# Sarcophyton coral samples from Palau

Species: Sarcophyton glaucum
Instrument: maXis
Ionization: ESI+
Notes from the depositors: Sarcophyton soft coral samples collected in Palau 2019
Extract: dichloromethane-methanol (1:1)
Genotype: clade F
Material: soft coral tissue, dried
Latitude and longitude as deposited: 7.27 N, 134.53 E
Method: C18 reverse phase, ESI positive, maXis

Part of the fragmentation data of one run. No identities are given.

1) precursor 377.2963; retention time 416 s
109.0345; 0.04
123.0521; 0.19
135.0542; 0.03
179.1208; 1.00
180.1247; 0.11
193.1370; 0.04
321.2312; 0.10
359.2843; 0.04
377.2960; 0.39

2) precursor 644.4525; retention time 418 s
86.0630; 0.01
104.0761; 0.39
105.0793; 0.02
132.0747; 0.14
133.0778; 0.01
264.2527; 0.02
280.2501; 0.01
323.1892; 0.01
325.2035; 0.06
326.2065; 0.01
327.2183; 0.02
339.1807; 0.03
340.1866; 0.01
341.1970; 0.06
342.2023; 0.02
343.2116; 0.01
437.3027; 0.02
502.4955; 0.02
520.5063; 0.02
641.4154; 0.12
642.4192; 0.07
644.4521; 1.00

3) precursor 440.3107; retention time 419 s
121.0737; 0.01
124.0081; 0.02
125.0155; 0.01
130.0023; 0.01
133.0716; 0.01
143.0607; 0.01
152.0432; 0.09
153.0456; 0.01
166.0616; 0.02
176.0832; 0.01
211.0746; 0.02
222.1297; 0.01
236.1424; 0.02
360.3152; 0.06
361.3168; 0.02
362.2939; 0.01
376.3089; 0.16
377.3119; 0.05
421.2624; 0.03
422.2619; 0.01
425.2876; 0.02
440.3110; 1.00

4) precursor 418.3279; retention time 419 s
90.0042; 0.02
108.0171; 0.13
336.3157; 0.43
337.3169; 0.13
354.3264; 1.00
355.3300; 0.23
399.2777; 0.02

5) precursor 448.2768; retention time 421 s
119.0569; 0.01
121.0348; 0.02
134.0692; 0.10
135.0886; 0.02
156.0539; 0.26
157.0595; 0.04
163.1252; 0.01
184.0518; 0.02
196.1128; 0.03
202.0642; 0.29
203.0667; 0.04
287.1833; 0.31
288.1862; 0.05
329.1875; 0.01
343.1820; 0.01
359.1726; 0.01
361.2010; 0.01
387.1775; 0.02
407.2108; 0.01
430.2719; 0.02
431.2646; 0.01
448.2764; 1.00

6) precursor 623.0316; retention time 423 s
322.1935; 0.05
323.1873; 0.09
325.2022; 1.00
326.2065; 0.05
331.9429; 0.06
341.1682; 0.05
351.9497; 0.07
359.1800; 0.07
393.9625; 0.15
413.9695; 0.10
415.9660; 0.09
455.9825; 0.14
457.9778; 0.04
473.3126; 0.14
473.8139; 0.09
474.3181; 0.07
475.9891; 0.15
477.9844; 0.29
540.0042; 0.75
541.0060; 0.07
558.0151; 0.23
623.0319; 1.00

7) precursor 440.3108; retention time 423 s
84.9940; 0.57
95.0519; 0.05
105.0410; 0.04
107.0539; 0.06
121.0702; 0.04
123.0898; 0.04
144.0753; 0.10
147.0927; 0.04
152.0428; 0.06
161.1093; 0.04
183.0932; 0.04
184.0522; 0.11
199.1255; 0.04
281.2697; 0.04
360.3152; 0.06
376.3105; 0.13
377.3163; 0.06
383.3098; 0.20
421.2659; 0.04
437.3140; 0.04
438.2915; 0.32
440.3116; 1.00

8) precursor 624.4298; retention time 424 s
95.0533; 0.02
322.1940; 0.06
322.6957; 0.03
323.1931; 0.02
325.2024; 0.98
326.2063; 0.15
331.1995; 0.03
341.1680; 0.03
343.2138; 0.04
359.1793; 0.04
473.3131; 0.29
473.8148; 0.19
474.3161; 0.07
474.8188; 0.03
477.9849; 0.02
482.3169; 0.04
482.8207; 0.03
507.2753; 0.02
540.0050; 0.07
622.0286; 1.00

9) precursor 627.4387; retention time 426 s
323.1886; 0.03
325.2025; 1.00
326.2061; 0.21
327.2166; 0.13
341.1678; 0.03
343.2129; 0.04
359.1807; 0.04
473.3130; 0.03
473.8135; 0.02
624.0358; 0.02

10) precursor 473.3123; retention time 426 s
81.0349; 0.02
93.0378; 0.03
95.0534; 0.04
121.0725; 0.02
145.0752; 0.02
315.2173; 0.04
322.1932; 0.04
341.1688; 0.07
359.1797; 0.09
360.1832; 0.02
375.2425; 0.04
377.1913; 0.03
412.2753; 1.00
413.2781; 0.21
414.2830; 0.04
427.2108; 0.02
437.3352; 0.02
455.3484; 0.03
471.3276; 0.03

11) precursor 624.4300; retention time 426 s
325.2029; 0.12
477.9853; 0.02
540.0042; 0.06
622.0289; 1.00

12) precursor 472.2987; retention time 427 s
95.0535; 0.01
97.0697; 0.03
121.0724; 0.02
123.0888; 0.01
133.0732; 0.01
143.0593; 0.01
145.0760; 0.04
147.0920; 0.01
157.0766; 0.02
159.0929; 0.01
171.0944; 0.02
257.2097; 0.02
315.2191; 0.04
375.2411; 0.03
412.2754; 0.68
413.2782; 0.22
414.2793; 0.03
419.3252; 0.03
437.3327; 0.02
455.3457; 0.03
472.2982; 1.00

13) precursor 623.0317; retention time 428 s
269.9234; 0.04
289.9318; 0.04
323.1872; 0.06
325.2034; 0.15
331.9445; 0.08
351.9488; 0.05
353.9450; 0.04
393.9628; 0.15
413.9689; 0.10
415.9659; 0.10
455.9814; 0.14
457.9759; 0.05
475.9891; 0.17
477.9849; 0.28
540.0038; 0.76
541.0072; 0.09
558.0141; 0.25
623.0322; 1.00

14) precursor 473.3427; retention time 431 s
68.9965; 0.30
71.0481; 0.22
85.0674; 0.58
95.0530; 0.13
96.9967; 1.00
97.0706; 0.11
103.0068; 0.11
105.0381; 0.08
107.0546; 0.10
135.0901; 0.08
143.0621; 0.11
145.0232; 0.22
145.0734; 0.10
147.0901; 0.12
159.0928; 0.14
327.2795; 0.10
343.1830; 0.15
361.1946; 0.11
412.2749; 0.67
413.2811; 0.12
471.2697; 0.12
471.3323; 0.19

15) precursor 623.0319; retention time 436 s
323.1874; 0.06
325.2025; 0.07
331.9421; 0.09
351.9503; 0.06
393.9635; 0.16
413.9714; 0.10
415.9656; 0.10
455.9821; 0.16
475.9886; 0.18
477.9845; 0.31
540.0039; 0.81
541.0061; 0.10
558.0162; 0.24
559.0169; 0.04
623.0323; 1.00

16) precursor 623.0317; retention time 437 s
289.9289; 0.05
323.1870; 0.07
325.2035; 0.08
331.9433; 0.10
351.9501; 0.05
393.9633; 0.14
413.9688; 0.11
415.9648; 0.10
455.9820; 0.15
457.9778; 0.05
475.9894; 0.17
477.9846; 0.27
540.0045; 0.80
541.0058; 0.10
558.0143; 0.27
623.0316; 1.00

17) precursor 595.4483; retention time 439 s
306.1981; 0.07
306.7003; 0.03
309.2065; 1.00
310.2100; 0.22
311.2130; 0.02
315.2036; 0.20
315.7056; 0.10
316.2067; 0.03
324.2086; 0.03
327.2179; 0.03
343.1853; 0.03
449.3194; 0.08
449.8216; 0.06
450.3237; 0.03

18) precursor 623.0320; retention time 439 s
289.9303; 0.06
315.2043; 0.04
331.9427; 0.09
333.9390; 0.04
339.1838; 0.05
341.2011; 0.04
351.9508; 0.07
353.9443; 0.04
393.9624; 0.17
395.9585; 0.04
413.9691; 0.11
415.9655; 0.11
455.9830; 0.13
457.9772; 0.05
475.9890; 0.21
477.9850; 0.30
540.0039; 0.83
541.0076; 0.10
558.0150; 0.26
623.0323; 1.00

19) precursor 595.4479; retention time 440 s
163.1244; 0.02
306.1980; 0.10
306.7000; 0.05
309.2065; 1.00
310.2100; 0.22
311.2126; 0.02
315.2039; 0.28
315.7054; 0.14
316.2070; 0.04
324.2098; 0.04
324.7110; 0.02
325.1729; 0.02
327.2178; 0.04
343.1840; 0.05
361.1956; 0.03
449.3195; 0.09
449.8212; 0.07
450.3231; 0.03

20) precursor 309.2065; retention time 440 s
93.0346; 0.12
105.0378; 0.09
107.0572; 0.14
121.0727; 0.18
131.0594; 0.13
133.0769; 0.09
148.0941; 0.08
150.9839; 0.09
157.0773; 0.08
171.0697; 0.10
173.1104; 0.09
180.9955; 0.08
181.0292; 0.11
181.0870; 0.14
200.9983; 0.08
207.0475; 0.11
213.0596; 0.08
225.0641; 0.08
233.0399; 0.08
257.0978; 0.08
268.2863; 0.10
309.2056; 1.00

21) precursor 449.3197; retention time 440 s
107.0551; 0.05
135.0897; 0.09
163.1246; 0.12
172.0785; 0.07
181.0837; 0.10
199.1274; 0.04
213.1449; 0.04
247.1368; 0.06
256.1414; 0.06
306.1982; 0.37
306.6996; 0.17
315.2036; 1.00
315.7057; 0.48
316.2067; 0.10
324.2094; 0.18
324.7111; 0.07
325.1734; 0.12
343.1835; 0.30
344.1878; 0.07
361.1954; 0.16
379.2071; 0.06
449.3192; 0.12

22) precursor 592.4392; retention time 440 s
163.1242; 0.03
306.1982; 0.13
306.6998; 0.06
309.2067; 1.00
310.2101; 0.13
315.2041; 0.53
315.7056; 0.25
316.2067; 0.06
324.2097; 0.08
324.7111; 0.04
327.2179; 0.03
343.1852; 0.03
361.1946; 0.03
449.3198; 0.32
449.8213; 0.23
450.3233; 0.07

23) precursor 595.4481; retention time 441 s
306.1980; 0.06
306.7002; 0.03
309.2065; 1.00
310.2100; 0.22
311.2136; 0.02
315.2036; 0.20
315.7058; 0.09
316.2073; 0.02
324.2098; 0.03
327.2181; 0.03
343.1841; 0.04
449.3195; 0.05
449.8212; 0.04

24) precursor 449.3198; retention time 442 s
107.0549; 0.11
121.0709; 0.06
135.0894; 0.12
163.1246; 0.14
181.0847; 0.15
199.1279; 0.07
247.1355; 0.10
256.1423; 0.12
306.1975; 0.38
306.7009; 0.23
307.2000; 0.07
315.2036; 1.00
315.7055; 0.45
316.2064; 0.06
324.2102; 0.20
324.7121; 0.09
325.1754; 0.10
343.1831; 0.32
344.1872; 0.11
361.1956; 0.18
362.1996; 0.06
449.3194; 0.12

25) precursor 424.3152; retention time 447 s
109.0196; 0.01
136.0465; 0.08
137.0521; 0.01
148.0477; 0.01
150.0636; 0.05
151.0669; 0.01
178.0980; 0.03
206.1320; 0.02
220.1481; 0.03
248.1818; 0.01
276.2151; 0.01
290.2325; 0.01
346.2979; 0.01
360.3140; 0.15
361.3171; 0.03
409.2906; 0.03
410.2930; 0.01
422.2994; 0.02
424.3151; 1.00

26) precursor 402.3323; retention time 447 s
108.0172; 0.11
338.3311; 1.00
339.3341; 0.21
340.3386; 0.03

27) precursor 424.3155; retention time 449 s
109.0193; 0.02
136.0467; 0.07
148.0482; 0.01
150.0635; 0.05
169.0481; 0.01
178.0972; 0.03
206.1311; 0.02
220.1487; 0.03
221.1521; 0.01
248.1811; 0.02
276.2146; 0.01
290.2351; 0.01
346.2971; 0.02
347.3003; 0.01
358.2991; 0.01
360.3145; 0.15
361.3163; 0.03
409.2919; 0.03
410.2991; 0.01
421.4090; 0.01
422.2975; 0.05
424.3154; 1.00

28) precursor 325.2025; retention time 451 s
119.0551; 0.03
123.0529; 0.03
130.0557; 0.02
133.0736; 0.03
137.1051; 0.02
145.0738; 0.02
147.0517; 0.03
147.0908; 0.02
159.0942; 0.03
169.0778; 0.03
197.0576; 0.02
199.0033; 0.02
209.0278; 0.03
225.0631; 0.02
240.0777; 0.02
269.2141; 0.02
283.3015; 0.02
323.1867; 0.21
325.2023; 1.00

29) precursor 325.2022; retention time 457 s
81.0351; 0.06
83.0507; 0.05
91.0205; 0.02
95.0540; 0.03
107.0559; 0.05
109.0694; 0.08
111.0495; 0.03
121.0738; 0.04
137.1037; 0.03
149.0712; 0.04
159.0991; 0.04
161.0735; 0.03
173.0832; 0.03
181.0866; 0.02
182.0930; 0.04
199.1302; 0.03
221.1171; 0.02
250.2448; 0.03
271.0954; 0.03
282.2976; 0.03
323.1855; 0.17
325.2015; 1.00

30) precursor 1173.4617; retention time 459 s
587.2279; 1.00
588.2321; 0.40
589.2394; 0.23
590.2433; 0.07

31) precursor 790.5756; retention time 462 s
104.0763; 0.05
140.0425; 0.05
146.9567; 0.18
159.0928; 0.05
184.0515; 1.00
373.1331; 0.04
373.1919; 0.05
485.3565; 0.09
486.3718; 0.05
585.5115; 0.05
586.5275; 0.05
607.5066; 0.10
608.5129; 0.07
633.4540; 0.05
731.5006; 0.45
732.5061; 0.27
733.5115; 0.05
787.4814; 0.11
787.5528; 0.10
788.4355; 0.06
788.5295; 0.11
788.5853; 0.05

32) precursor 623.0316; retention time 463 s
291.9261; 0.04
323.1867; 0.09
325.2014; 0.10
331.9436; 0.08
351.9507; 0.05
393.9625; 0.15
413.9700; 0.09
415.9659; 0.10
455.9824; 0.15
457.9762; 0.05
475.9907; 0.16
477.9843; 0.31
540.0041; 0.80
541.0046; 0.10
558.0145; 0.24
623.0323; 1.00

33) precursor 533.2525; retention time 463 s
471.2487; 0.04
486.1984; 0.02
487.2391; 0.03
489.2542; 0.02
500.2163; 0.10
501.2210; 0.03
505.2560; 0.09
506.2612; 0.03
515.2415; 1.00
516.2440; 0.38
517.2444; 0.06
518.2300; 0.05
533.2530; 0.86

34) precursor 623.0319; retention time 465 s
289.9291; 0.04
323.1868; 0.15
325.2023; 0.14
331.9429; 0.07
351.9496; 0.06
393.9630; 0.16
395.9598; 0.04
413.9692; 0.11
415.9662; 0.10
455.9815; 0.15
457.9791; 0.06
475.9893; 0.18
477.9849; 0.29
540.0036; 0.80
541.0021; 0.08
558.0153; 0.27
623.0319; 1.00

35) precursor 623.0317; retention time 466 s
289.9315; 0.06
323.1866; 0.19
325.2024; 0.16
331.9422; 0.08
351.9506; 0.06
393.9633; 0.18
395.9597; 0.04
413.9693; 0.11
415.9667; 0.10
455.9823; 0.15
457.9777; 0.05
475.9908; 0.18
477.9844; 0.30
540.0032; 0.78
541.0057; 0.08
558.0131; 0.25
621.3917; 0.04
623.0319; 1.00

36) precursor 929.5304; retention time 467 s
175.1239; 0.02
184.0527; 0.08
313.2634; 0.03
325.2032; 0.03
566.5519; 0.11
585.4489; 0.03
623.4083; 0.04
624.4090; 0.02
625.4232; 0.15
626.4257; 0.05
627.4374; 0.02
629.4579; 0.04
653.3122; 0.05
667.6074; 0.03
679.3322; 0.06
790.5751; 0.04
873.5319; 0.04
926.6020; 0.02
926.7021; 0.03
927.5663; 0.06
927.6561; 0.03
929.5276; 1.00

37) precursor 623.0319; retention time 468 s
289.9273; 0.04
291.9236; 0.04
323.1848; 0.08
325.2044; 0.07
331.9434; 0.08
351.9510; 0.05
353.9446; 0.04
393.9625; 0.15
413.9690; 0.11
415.9653; 0.12
455.9822; 0.15
457.9790; 0.05
475.9886; 0.17
477.9854; 0.29
540.0034; 0.84
541.0033; 0.09
558.0161; 0.28
621.3906; 0.04
623.0323; 1.00

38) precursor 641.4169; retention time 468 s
262.2376; 0.03
264.2528; 0.02
323.1857; 0.10
324.1897; 0.05
325.2020; 0.20
326.2092; 0.05
327.2177; 0.05
337.1635; 0.04
338.1772; 0.04
339.1822; 0.27
340.1852; 0.08
341.1983; 0.15
342.2019; 0.03
355.1790; 0.12
357.1964; 0.04
500.4763; 0.04
502.4940; 0.06
518.4891; 0.04
520.5030; 0.04
638.3881; 0.05
639.4009; 0.50
641.4178; 1.00

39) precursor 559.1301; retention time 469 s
109.0701; 0.03
149.1076; 0.08
159.0883; 0.04
163.0866; 0.04
165.0632; 0.03
184.0505; 0.04
185.1113; 0.04
225.0387; 0.04
228.1801; 0.03
279.1439; 0.03
285.9934; 0.03
299.0601; 0.05
339.1824; 0.06
341.2034; 0.03
343.1849; 0.06
468.4128; 0.04
499.3725; 0.04
543.3286; 0.04
555.3492; 0.09
556.3519; 1.00
557.3552; 0.34
559.1313; 0.65

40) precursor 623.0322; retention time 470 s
289.9295; 0.06
323.1872; 0.12
325.2026; 0.12
331.9414; 0.09
351.9510; 0.05
353.9464; 0.04
373.9590; 0.04
393.9631; 0.14
413.9695; 0.11
415.9665; 0.10
455.9812; 0.14
457.9770; 0.05
475.9876; 0.17
477.9850; 0.31
478.9777; 0.04
540.0032; 0.86
541.0063; 0.09
558.0148; 0.25
621.3935; 0.06
623.0319; 1.00

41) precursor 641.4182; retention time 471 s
262.2365; 0.04
264.2536; 0.04
280.2506; 0.03
323.1840; 0.05
324.1950; 0.04
325.2022; 0.16
326.2032; 0.05
327.2163; 0.03
337.1644; 0.06
338.1732; 0.06
339.1823; 0.32
340.1881; 0.07
341.1981; 0.15
355.1780; 0.06
357.1955; 0.05
500.4787; 0.05
502.4944; 0.04
518.4891; 0.05
520.5078; 0.04
638.3891; 0.04
639.4036; 0.51
641.4178; 1.00

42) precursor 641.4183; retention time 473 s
262.2362; 0.06
323.1871; 0.09
325.2020; 0.20
326.2047; 0.04
327.2169; 0.07
337.1691; 0.07
338.1734; 0.05
339.1824; 0.41
340.1867; 0.11
341.1974; 0.16
343.2126; 0.04
353.1625; 0.04
355.1756; 0.10
356.1812; 0.04
357.1950; 0.05
500.4814; 0.06
502.4948; 0.04
518.4932; 0.07
520.5095; 0.06
638.3938; 0.06
639.4048; 0.56
641.4181; 1.00

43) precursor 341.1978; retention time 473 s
81.0348; 0.04
91.0212; 0.08
93.0370; 0.04
109.0749; 0.04
119.0575; 0.04
121.0711; 0.05
135.0534; 0.05
145.0748; 0.07
161.0759; 0.04
167.0602; 0.04
191.0528; 0.04
221.1066; 0.04
338.3297; 0.08
339.1809; 0.19
341.1978; 1.00

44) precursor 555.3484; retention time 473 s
159.0916; 0.02
171.0970; 0.03
197.1154; 0.04
202.1415; 0.03
207.0919; 0.02
211.1312; 0.04
212.1102; 0.03
223.0450; 0.03
281.0388; 0.04
299.0520; 0.09
300.0597; 0.03
303.2215; 0.02
307.1468; 0.03
355.0608; 0.02
355.1817; 0.03
359.2311; 0.02
381.2935; 0.08
382.2706; 0.02
453.2573; 0.03
553.3451; 0.09
553.4240; 0.04
555.3495; 1.00

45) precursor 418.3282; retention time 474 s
79.0189; 0.02
81.0363; 0.06
83.0516; 0.04
95.0528; 0.14
97.0683; 0.03
106.9852; 0.05
109.0698; 0.08
111.0859; 0.04
119.0570; 0.02
121.0729; 0.02
123.0874; 0.11
124.0146; 1.00
125.0152; 0.04
126.0123; 0.03
135.0875; 0.02
137.1051; 0.04
147.0913; 0.03
151.1236; 0.03
173.0737; 0.02
352.3451; 0.02
362.2951; 0.04
390.3289; 0.06

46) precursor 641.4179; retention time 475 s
262.2377; 0.04
323.1876; 0.10
324.1926; 0.03
325.2016; 0.30
326.2067; 0.04
327.2157; 0.05
337.2036; 0.04
339.1831; 0.32
340.1899; 0.07
341.1986; 0.25
342.2020; 0.03
343.2161; 0.04
355.1793; 0.11
357.1927; 0.08
500.4809; 0.06
502.4920; 0.04
518.4891; 0.04
520.5084; 0.04
638.3868; 0.05
638.4961; 0.03
639.4045; 0.62
641.4177; 1.00

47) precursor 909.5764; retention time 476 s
104.0751; 0.02
184.0529; 0.04
390.0202; 0.02
441.2120; 0.02
445.2588; 0.02
459.3033; 0.12
460.3086; 0.04
473.2430; 0.04
479.3463; 0.04
501.2441; 0.06
502.2453; 0.02
655.3294; 0.02
657.3422; 0.02
849.5557; 0.08
850.5549; 0.04
851.5524; 0.05
852.5640; 0.04
891.5645; 0.02
905.5306; 0.13
906.5339; 0.25
907.5377; 0.10
909.5765; 1.00

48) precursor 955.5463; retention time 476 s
333.2295; 0.01
541.3616; 0.01
639.3976; 0.01
641.4130; 0.01
655.3962; 0.01
679.3308; 0.09
680.3342; 0.03
681.3461; 0.01
793.4955; 0.01
953.5397; 0.01
955.5460; 1.00

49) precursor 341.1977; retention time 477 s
81.0330; 0.07
93.0379; 0.05
105.0390; 0.12
119.0552; 0.07
123.0894; 0.09
131.0584; 0.07
133.0693; 0.06
148.9845; 0.05
150.9790; 0.05
155.1152; 0.05
159.0905; 0.12
161.1068; 0.05
183.0457; 0.05
195.0218; 0.06
203.1655; 0.05
255.1880; 0.05
339.1787; 0.16
341.1982; 1.00

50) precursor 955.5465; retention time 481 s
359.2447; 0.01
437.1891; 0.01
440.3121; 0.06
441.3148; 0.01
541.3685; 0.13
542.3741; 0.04
543.3737; 0.01
653.3175; 0.07
654.3220; 0.02
655.3130; 0.01
679.3347; 0.01
705.3519; 0.03
706.3531; 0.02
793.4876; 0.02
794.4899; 0.01
955.5463; 1.00

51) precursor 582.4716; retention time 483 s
84.9942; 0.20
95.0536; 0.04
109.0707; 0.02
119.0551; 0.01
121.0718; 0.02
123.0879; 0.02
133.0731; 0.01
137.1053; 0.05
144.0758; 0.04
147.0902; 0.03
157.0250; 0.15
157.0775; 0.02
159.0923; 0.01
165.1035; 0.06
183.1131; 0.01
239.2198; 0.05
240.2224; 0.01
257.2325; 0.06
258.2373; 0.02
267.1444; 0.27
268.1486; 0.06
582.4719; 1.00

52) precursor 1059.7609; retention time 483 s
175.0835; 0.03
313.2627; 0.08
357.1902; 0.04
397.2302; 0.24
398.2348; 0.10
403.2479; 0.04
437.1824; 0.04
529.2205; 0.18
530.2172; 0.07
541.3688; 1.00
542.3723; 0.29
543.3672; 0.06
621.3792; 0.04
625.4255; 0.05
626.4276; 0.05
639.4241; 0.03
641.4185; 0.07
645.4433; 0.03
646.4410; 0.04
701.4886; 0.07
1056.6787; 0.06
1057.6448; 0.05

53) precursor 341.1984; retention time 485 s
105.0390; 0.07
109.0341; 0.05
111.0509; 0.04
133.0767; 0.07
145.0743; 0.06
155.0618; 0.04
169.0787; 0.04
173.1111; 0.06
189.0090; 0.05
211.1240; 0.03
257.2161; 0.04
280.2489; 0.06
339.1796; 0.17
339.2176; 0.05
341.1979; 1.00

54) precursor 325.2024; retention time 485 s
109.0711; 0.03
121.0712; 0.02
145.0742; 0.03
157.0757; 0.03
169.0801; 0.03
220.8450; 0.03
282.3003; 0.02
323.1858; 0.18
323.2705; 0.03
325.2021; 1.00

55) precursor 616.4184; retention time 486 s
119.0563; 0.01
121.0720; 0.01
133.0726; 0.02
135.0898; 0.01
157.0770; 0.02
159.0929; 0.01
171.0935; 0.01
275.1108; 0.01
325.2040; 0.01
327.2170; 0.02
360.1678; 0.14
361.1733; 0.03
393.9655; 0.01
455.9837; 0.02
477.9893; 0.02
490.4563; 0.02
540.0033; 0.06
558.0181; 0.03
613.4320; 0.02
614.4282; 0.02
614.4951; 0.02
616.4186; 1.00

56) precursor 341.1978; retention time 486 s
119.0566; 0.04
120.0621; 0.04
135.0876; 0.05
155.0632; 0.04
157.0771; 0.13
176.0572; 0.04
181.0780; 0.05
182.0905; 0.05
210.1210; 0.04
339.1829; 0.17
341.1974; 1.00

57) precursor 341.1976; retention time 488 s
95.0530; 0.05
117.0441; 0.05
121.0738; 0.04
123.0578; 0.05
143.0579; 0.07
155.1174; 0.04
181.0768; 0.04
185.1211; 0.04
199.1317; 0.04
298.2619; 0.06
339.1820; 0.21
341.1978; 1.00

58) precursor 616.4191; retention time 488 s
105.0388; 0.12
121.0721; 0.12
133.0723; 0.12
149.0693; 0.12
159.0934; 0.14
175.1249; 0.12
325.1979; 0.12
327.2201; 0.28
329.1587; 0.12
360.1664; 0.18
393.9609; 0.18
413.9724; 0.17
415.9611; 0.12
455.9814; 0.17
475.9836; 0.11
477.9847; 0.25
540.0051; 0.68
558.0180; 0.23
613.4260; 0.40
614.4244; 0.18
614.5061; 0.13
616.4172; 1.00

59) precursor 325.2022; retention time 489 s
95.0561; 0.02
131.0535; 0.02
133.0755; 0.02
135.0538; 0.03
151.0503; 0.02
159.0932; 0.03
231.1601; 0.03
251.1077; 0.02
282.2996; 0.04
323.1858; 0.21
325.2017; 1.00

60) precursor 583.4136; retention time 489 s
84.9942; 0.51
95.0533; 0.43
107.0550; 0.47
119.0565; 0.77
121.0718; 0.61
131.0579; 0.51
133.0741; 0.75
143.0591; 0.50
145.0756; 0.89
147.0920; 0.55
157.0770; 1.00
159.0928; 0.65
169.0779; 0.50
171.0939; 0.52
173.1093; 0.71
183.0954; 0.81
185.1102; 0.51
195.0970; 0.47
197.1116; 0.55
199.1270; 0.62
209.1127; 0.71
247.1320; 0.43

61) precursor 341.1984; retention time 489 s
81.0360; 0.06
95.0514; 0.04
118.0469; 0.03
123.0521; 0.04
131.0589; 0.04
157.0779; 0.05
159.0926; 0.03
201.1432; 0.03
286.2075; 0.03
339.1812; 0.31
341.1985; 1.00

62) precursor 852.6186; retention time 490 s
85.0678; 0.11
113.1014; 0.04
127.1201; 0.06
141.1376; 0.04
155.1552; 0.06
172.9979; 0.04
184.0514; 0.42
185.0531; 0.04
253.2713; 0.04
327.3191; 0.05
369.1947; 0.04
425.2994; 0.10
428.3066; 0.06
509.3582; 0.04
665.5883; 0.10
666.5931; 0.05
667.6041; 1.00
668.6058; 0.54
669.6119; 0.12
849.5911; 0.05
850.6069; 0.04
850.6827; 0.05

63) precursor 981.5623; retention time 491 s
679.3319; 0.08
680.3351; 0.02
681.3351; 0.01
705.3490; 0.03
706.3511; 0.01
819.5075; 0.01
978.6479; 0.01
979.6612; 0.01
981.5624; 1.00
